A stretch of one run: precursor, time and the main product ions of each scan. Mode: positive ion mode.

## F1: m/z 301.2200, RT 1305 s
(273.2299;7)
(263.8982;4)
(243.2722;13)
(231.2731;13)
(227.2242;9)
(219.2510;4)
(218.0307;10)
(217.2164;100)
(203.2096;13)
(189.1959;19)
(187.2101;4)
(175.2024;11)
(163.2119;4)
(161.1867;9)
(157.1006;4)
(151.1059;2)
(149.1895;10)
(147.1812;3)
(135.0591;10)
(121.1554;5)

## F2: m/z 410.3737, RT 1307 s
(393.4498;100)
(382.4048;17)
(368.4547;19)
(363.6523;11)
(354.4099;45)
(346.7183;10)
(324.2823;9)
(308.9380;13)
(231.2102;11)
(209.2222;13)
(149.1409;12)

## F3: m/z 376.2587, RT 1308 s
(359.4166;35)
(341.4132;6)
(340.2979;10)
(335.8217;5)
(334.9720;100)
(331.3945;11)
(303.2953;7)
(253.3192;5)
(235.2557;7)
(233.2032;5)

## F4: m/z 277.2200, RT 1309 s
(260.1638;6)
(259.3194;100)
(217.2594;2)
(207.2517;10)
(204.0414;2)
(203.2617;27)
(177.2307;22)
(175.2170;25)
(165.2072;10)
(163.1833;12)
(155.1415;2)
(152.0039;2)
(151.1248;33)
(149.1829;16)
(135.1444;20)
(123.0846;6)

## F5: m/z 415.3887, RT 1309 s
(415.3949;16)
(397.2697;3)
(359.1758;100)
(344.9745;3)
(341.2087;3)
(303.1134;6)
(271.1674;2)
(271.1323;5)
(233.1896;4)
(201.1579;2)
(177.1263;2)
(172.1562;3)
(167.1038;32)
(149.1321;2)
(149.0593;7)
(135.0802;2)
(123.1168;3)
(119.0846;3)
(109.1010;3)

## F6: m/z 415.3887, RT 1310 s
(398.4187;15)
(397.4483;76)
(387.4650;5)
(383.4078;3)
(381.4694;2)
(379.4139;6)
(359.3679;100)
(357.4351;4)
(353.3647;7)
(337.3035;2)
(334.3734;8)
(317.3570;3)
(313.2125;3)
(303.3695;3)
(293.2920;13)
(271.3108;4)
(247.2035;3)
(233.2337;3)
(228.2639;3)
(211.2702;2)
(196.2251;3)

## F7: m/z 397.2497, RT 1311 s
(379.4580;100)
(365.3533;48)
(351.4314;10)
(341.3836;4)
(337.4068;10)
(287.9657;4)
(287.2300;36)
(275.2733;7)
(257.2629;3)
(231.2904;3)
(203.1994;4)

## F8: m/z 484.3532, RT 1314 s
(474.8526;2)
(467.4797;33)
(466.5357;100)
(465.5457;37)
(447.7776;3)
(441.4049;5)
(439.4974;20)
(438.5123;6)
(428.5131;7)
(427.7111;10)
(426.4557;5)
(425.4702;4)
(424.4243;15)
(423.4754;27)
(410.4554;4)
(399.4321;3)
(397.2149;17)
(395.4632;2)
(377.9024;2)
(367.4408;6)
(358.2887;5)
(353.3937;3)
(339.3811;6)
(309.1384;3)
(302.3706;4)
(298.3441;4)
(297.2882;5)
(295.3509;4)
(287.2264;5)
(267.3360;4)
(258.2895;3)

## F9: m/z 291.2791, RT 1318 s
(247.2370;19)
(233.2819;41)
(223.1604;7)
(219.2655;12)
(204.0341;9)
(203.2411;99)
(193.1280;51)
(180.0713;11)
(179.1857;52)
(177.9932;11)
(163.2119;58)
(153.0769;10)
(152.0722;11)
(150.0930;14)
(149.1088;67)
(147.1471;13)
(135.0998;100)
(126.1246;7)

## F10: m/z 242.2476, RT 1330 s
(228.0103;3)
(225.2782;100)
(201.1331;4)
(186.8069;31)
(185.1668;4)
(184.2140;11)
(165.1830;9)
(157.9624;10)
(140.9804;3)
(128.9727;5)
(111.9831;17)
(100.1314;6)

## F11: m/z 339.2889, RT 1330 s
(324.2754;3)
(323.3897;92)
(322.3916;100)
(310.2561;2)
(304.3581;7)
(263.3228;3)
(228.2438;11)
(211.2520;6)
(185.1899;2)
(184.0645;3)
(154.1761;6)
(149.1956;3)
(111.0900;3)

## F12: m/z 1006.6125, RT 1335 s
(990.9137;2)
(989.9381;5)
(989.0060;11)
(975.0476;4)
(970.7206;11)
(957.8805;31)
(957.2709;12)
(921.9557;3)
(915.8214;11)
(914.8766;3)
(895.0294;27)
(894.1693;3)
(867.9254;6)
(843.8224;4)
(841.8042;6)
(801.7157;5)
(799.7245;12)
(727.7087;8)
(687.4507;11)
(685.6471;24)
(627.6635;3)
(613.5544;10)
(573.6294;7)
(571.5790;23)
(517.5421;6)
(499.5255;8)
(498.5548;4)
(457.4356;16)
(403.4390;6)
(385.1631;22)
(384.2085;5)
(383.2152;3)
(271.7816;3)
(271.1158;100)
(269.9782;7)
(229.2091;20)

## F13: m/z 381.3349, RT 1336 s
(363.4490;100)
(325.3394;14)
(311.3156;2)
(259.2578;29)
(241.2719;3)
(231.2518;3)
(203.2479;9)
(191.1923;2)
(163.1548;2)
(151.1933;5)
(149.1251;11)

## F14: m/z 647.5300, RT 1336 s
(647.5292;100)
(632.5046;1)
(630.5244;1)
(544.4630;2)
(543.4587;1)
(535.4039;10)
(534.3993;5)
(519.4122;2)
(518.4056;1)
(493.4052;1)
(492.3979;20)
(491.3929;9)
(423.2805;1)
(380.2732;6)
(379.2681;5)
(184.0730;1)
(156.1380;1)
(140.1427;1)

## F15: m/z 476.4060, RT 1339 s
(459.5275;4)
(458.5229;3)
(366.1187;6)
(365.3761;100)
(308.3816;10)
(282.3225;2)
(275.3185;8)
(236.2318;3)
(235.2709;22)
(210.1639;3)
(209.2237;25)
(208.2078;5)

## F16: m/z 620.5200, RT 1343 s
(611.7324;15)
(509.1576;4)
(508.5489;100)
(396.3816;29)
(309.3559;5)

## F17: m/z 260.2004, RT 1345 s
(243.2625;54)
(230.2701;4)
(228.2828;3)
(219.1872;8)
(217.2692;13)
(216.2718;4)
(204.0273;100)
(203.2421;51)
(197.2528;6)
(186.0919;5)
(185.0884;11)
(183.1517;9)
(177.2159;2)
(176.2288;9)
(169.1496;9)
(161.1464;15)
(127.1102;5)
(124.1036;2)

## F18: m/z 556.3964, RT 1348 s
(556.3972;50)
(184.0731;18)
(104.1070;100)

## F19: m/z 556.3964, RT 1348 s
(540.7114;14)
(539.5494;100)
(538.5642;100)
(537.6797;31)
(526.6802;9)
(524.6782;7)
(521.5931;20)
(513.5671;50)
(511.5159;21)
(510.8275;10)
(503.6964;12)
(500.4640;17)
(499.6760;12)
(498.5253;26)
(497.5444;45)
(496.6041;13)
(493.5915;34)
(480.5865;7)
(479.5787;7)
(475.5652;19)
(463.5093;8)
(457.3354;11)
(455.4978;8)
(445.3396;8)
(444.4749;71)
(443.6805;9)
(437.5378;7)
(427.4792;8)
(423.5179;10)
(415.5094;10)
(403.3944;10)
(371.3767;20)
(326.3766;7)
(313.3056;8)
(184.0748;11)
(164.0920;7)

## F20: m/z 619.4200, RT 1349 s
(611.1173;100)
(602.6668;2)
(601.7194;6)
(581.6804;3)
(561.6436;2)
(559.5753;2)
(507.6109;31)
(491.8635;2)
(425.9873;2)
(395.4422;6)
(315.7696;2)
(171.2153;2)

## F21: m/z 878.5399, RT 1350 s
(870.7002;6)
(861.7733;100)
(860.8895;41)
(848.9265;5)
(846.8826;10)
(843.8217;6)
(835.0907;4)
(833.9482;6)
(832.9124;5)
(821.7930;6)
(820.6876;5)
(818.6553;4)
(818.0364;5)
(815.7206;5)
(804.8043;10)
(793.8046;4)
(792.0033;6)
(788.7800;4)
(766.8438;6)
(765.8309;4)
(762.7804;4)
(704.0437;4)
(695.8074;4)
(693.6975;4)
(690.1002;4)
(662.5778;5)
(633.6741;4)
(620.5857;4)
(612.7908;4)
(610.5032;5)
(593.6091;5)
(564.4755;5)
(536.1909;6)
(510.4460;4)
(504.5323;5)
(441.2987;7)

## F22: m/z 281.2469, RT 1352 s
(281.2446;100)
(264.2397;10)
(263.2362;52)
(245.2257;16)
(235.2412;46)
(211.1686;9)
(207.1735;10)
(197.1530;15)
(193.1583;11)
(183.1375;12)
(179.1791;14)
(179.1425;26)
(169.1216;17)
(165.1634;27)
(165.1271;17)
(161.1321;8)
(155.1062;34)
(151.1477;51)
(151.1114;22)
(141.0906;33)
(137.1320;53)
(137.0957;40)
(135.1167;9)
(127.0750;27)
(125.0957;10)
(123.1165;62)
(123.0802;34)
(121.1008;11)
(113.0595;97)
(111.1167;13)
(111.0803;10)
(109.1010;68)
(109.0646;16)
(107.0853;8)
(97.1010;26)
(95.0854;52)

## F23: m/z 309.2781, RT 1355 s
(309.2758;100)
(291.2655;8)
(273.2572;5)
(267.2678;16)
(251.2361;11)
(197.1502;10)
(187.1110;13)
(165.1633;11)
(163.1475;5)
(155.1066;4)
(151.1476;16)
(151.1108;5)
(149.1321;11)
(149.0593;23)
(147.1160;4)
(141.1272;5)
(140.1429;8)
(139.1114;8)
(137.1321;19)
(137.0955;9)
(135.1165;10)
(133.1010;5)
(127.1114;8)
(125.0956;5)
(123.1166;49)
(121.1007;15)
(113.0956;6)
(113.0596;7)
(112.0756;5)
(111.1167;15)
(109.1009;55)
(107.0853;9)
(99.0803;6)
(97.1010;26)
(95.0854;41)
(93.0697;6)

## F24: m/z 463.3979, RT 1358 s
(463.4004;100)
(405.3333;2)
(391.3538;3)
(351.2737;49)
(309.2755;20)
(279.2290;2)
(197.1506;10)
(140.1067;4)

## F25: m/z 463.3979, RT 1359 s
(446.3917;2)
(419.4930;6)
(407.4321;3)
(352.0712;9)
(351.4311;100)
(197.2215;4)

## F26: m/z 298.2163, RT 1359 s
(281.2344;100)
(269.7827;32)
(266.8423;40)
(257.1558;17)
(241.2830;25)
(238.2553;57)
(223.2821;24)
(211.1876;24)
(206.1457;15)
(191.1307;22)
(180.2228;11)
(179.0835;36)
(158.1585;11)
(142.8576;20)
(136.9256;11)

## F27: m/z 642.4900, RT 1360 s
(625.6195;4)
(624.6827;48)
(612.7055;100)
(596.7772;6)
(568.6891;3)
(556.6102;42)
(530.5611;10)
(512.5635;7)
(489.5766;16)
(488.5585;5)
(475.5608;7)

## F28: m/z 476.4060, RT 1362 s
(459.4927;3)
(458.4754;4)
(433.4474;2)
(431.4568;3)
(420.4767;3)
(365.2849;7)
(364.3758;100)
(363.4135;6)
(321.3892;8)
(235.2180;3)
(209.2023;4)

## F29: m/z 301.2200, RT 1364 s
(292.2456;15)
(284.1972;17)
(264.9304;5)
(264.1308;16)
(217.2747;100)
(191.2090;4)
(189.1850;26)
(179.2202;11)
(163.2052;4)
(161.1927;3)
(149.1550;17)
(125.1458;3)
(123.1158;3)

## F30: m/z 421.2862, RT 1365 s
(404.4377;19)
(379.2784;3)
(376.4191;11)
(375.4515;3)
(365.3396;7)
(363.4429;4)
(299.3080;4)
(259.2029;3)
(258.3014;100)
(221.0879;4)
(220.2437;51)
(202.2188;9)
(200.2508;4)
(155.0148;11)

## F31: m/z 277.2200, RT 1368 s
(260.1952;3)
(259.2617;85)
(235.2609;5)
(231.2140;3)
(221.2307;6)
(217.2549;2)
(207.2557;5)
(203.7888;4)
(203.1657;44)
(193.2103;14)
(189.1850;8)
(177.1357;4)
(175.1454;100)
(165.1697;30)
(163.1420;26)
(161.1387;8)
(149.1472;22)
(135.9966;2)
(135.0741;37)
(123.1440;8)
(109.0994;4)
(95.1200;4)

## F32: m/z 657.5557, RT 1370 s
(639.7674;3)
(598.7079;3)
(597.7564;43)
(583.6668;10)
(546.5239;3)
(545.6309;100)
(544.7084;7)
(541.6999;6)
(518.6044;33)
(461.4462;7)
(138.1680;4)

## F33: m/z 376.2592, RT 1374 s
(360.2184;4)
(359.3645;19)
(358.3962;100)
(357.4396;29)
(341.3601;6)
(340.3079;3)
(334.2627;3)
(331.3515;5)
(329.3258;7)
(320.2859;18)
(316.3283;4)
(305.3781;4)
(302.3248;20)
(292.3514;9)
(278.3379;4)
(262.2939;3)
(251.2399;4)
(245.2501;3)
(236.2983;3)
(209.2276;4)
(191.2373;7)
(151.1562;3)
(123.1551;3)

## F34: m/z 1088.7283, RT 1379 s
(1072.7233;3)
(1072.0005;100)
(1071.3972;14)
(1027.9563;3)
(983.9381;2)
(763.6420;5)
(701.7013;2)
(569.5615;2)
(441.4034;3)
(353.3600;4)
(309.9584;3)
(309.3476;50)

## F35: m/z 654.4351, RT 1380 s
(645.1735;3)
(637.6135;10)
(636.7234;21)
(635.6965;5)
(622.6825;2)
(619.6118;5)
(618.3878;3)
(609.5793;52)
(608.9529;5)
(608.1395;3)
(598.5599;5)
(596.7298;6)
(595.7665;4)
(594.6880;8)
(593.6970;8)
(591.5001;4)
(579.7025;3)
(578.8062;6)
(573.7150;2)
(553.4851;45)
(552.5850;4)
(542.5940;10)
(541.6563;13)
(540.6335;3)
(537.7741;2)
(535.7884;2)
(521.7034;3)
(505.5955;2)
(480.5530;3)
(479.4309;3)
(469.5710;4)
(448.5438;2)
(342.3761;3)
(341.3461;100)
(285.2491;26)

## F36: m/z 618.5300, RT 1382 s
(618.5295;100)
(506.4041;64)
(464.4051;6)
(394.2787;47)
(352.2809;3)
(240.1563;6)

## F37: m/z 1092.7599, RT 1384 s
(1076.0527;100)
(1075.3218;14)
(1032.0771;4)
(767.7642;6)
(529.5741;2)
(485.4741;4)
(441.4384;8)
(397.4594;2)
(353.3735;12)
(335.3588;5)

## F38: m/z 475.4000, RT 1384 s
(475.3982;100)
(460.3753;8)
(419.1967;4)
(404.3117;2)
(403.3527;6)
(401.1863;9)
(363.2731;52)
(363.1353;11)
(347.2909;1)
(345.1243;22)
(321.2753;31)
(307.1083;2)
(307.0724;8)
(292.2029;3)
(291.2288;4)
(289.2118;1)
(289.0617;16)
(284.2660;3)
(283.2621;4)
(235.1656;1)
(209.1502;20)
(149.0594;2)
(140.1066;4)
(123.1164;1)
(109.1007;1)

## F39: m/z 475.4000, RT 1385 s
(467.1829;8)
(466.5287;25)
(457.5616;17)
(420.6691;2)
(419.4162;100)
(401.4091;3)
(363.4507;32)

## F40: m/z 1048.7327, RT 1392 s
(1031.9250;100)
(988.0741;2)
(723.6283;3)
(573.6664;2)
(529.5917;2)
(485.3932;3)
(441.4822;7)
(397.4147;3)
(353.3792;8)
(335.3773;4)
(309.3425;54)

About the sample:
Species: Homo sapiens
Mass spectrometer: LTQ Orbitrap Velos
Material: primary human airway epithelial cells
Time: 12 h
Treatment: mock infection
Method: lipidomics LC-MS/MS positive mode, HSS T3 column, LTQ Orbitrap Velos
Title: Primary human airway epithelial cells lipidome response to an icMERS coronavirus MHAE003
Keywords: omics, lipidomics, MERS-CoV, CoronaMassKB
